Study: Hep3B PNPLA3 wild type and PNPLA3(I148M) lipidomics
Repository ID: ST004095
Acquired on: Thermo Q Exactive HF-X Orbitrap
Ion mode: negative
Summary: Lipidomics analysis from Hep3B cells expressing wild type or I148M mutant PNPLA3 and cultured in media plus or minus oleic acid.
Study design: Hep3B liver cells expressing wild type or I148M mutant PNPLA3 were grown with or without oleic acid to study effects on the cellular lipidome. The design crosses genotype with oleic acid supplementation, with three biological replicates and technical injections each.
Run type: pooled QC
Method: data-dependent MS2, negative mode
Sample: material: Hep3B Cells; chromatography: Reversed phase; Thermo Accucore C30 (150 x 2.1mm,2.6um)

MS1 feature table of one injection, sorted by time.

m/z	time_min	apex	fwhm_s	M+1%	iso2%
468.4501	14.78	1.8e4	4	-	-
813.5562	14.78	1.7e4	2	-	-
214.1345	14.78	1.5e4	35	-	-
777.5486	14.79	1.6e4	2	-	-
737.5792	14.79	1.4e4	8	-	-
1250.8174	14.79	3.5e4	6	-	-
1309.8361	14.79	3.3e4	6	-	-
796.6418	14.79	1.6e4	7	-	-
234.1577	14.79	1.4e4	2	-	-
814.6006	14.79	5.7e4	35	-	-
1169.7607	14.79	1.9e4	5	-	-
819.5924	14.79	1.6e4	2	-	-
302.8338	14.80	2.6e4	3	-	-
692.5449	14.80	2.5e4	7	-	-
581.5264	14.80	2.4e4	9	-	-
509.4936	14.80	2.1e4	41	-	-
902.6014	14.80	1.7e4	3	-	-
211.0970	14.80	1.6e4	5	-	-
232.9861	14.80	1.6e4	2	-	-
828.5815	14.80	1.4e4	16	-	-
1032.7206	14.80	8.5e4	7	74	-
1249.8144	14.80	4.9e4	6	-	-
214.6134	14.80	3.6e4	2	-	-
890.5918	14.80	2.1e4	6	-	-
1135.7195	14.80	1.8e4	4	-	-
883.6262	14.81	3.6e4	10	-	-
308.9976	14.81	2.4e4	9	-	-
1265.9796	14.81	2.5e4	6	-	-
857.6144	14.81	2.0e4	4	-	-
343.9948	14.81	1.9e4	2	-	-
876.6239	14.83	2.1e4	8	-	-
341.0038	14.83	1.4e4	8	-	-
884.6381	14.83	8.5e4	22	-	-
732.5546	14.83	3.8e4	4	-	-
1161.7338	14.83	2.0e4	7	-	-
612.5573	14.85	2.0e4	3	-	-
1305.8396	14.85	1.8e4	5	-	-
221.8783	14.85	1.9e4	15	-	-
624.5573	14.86	3.4e4	5	-	-
736.5831	14.86	1.7e4	1	-	-
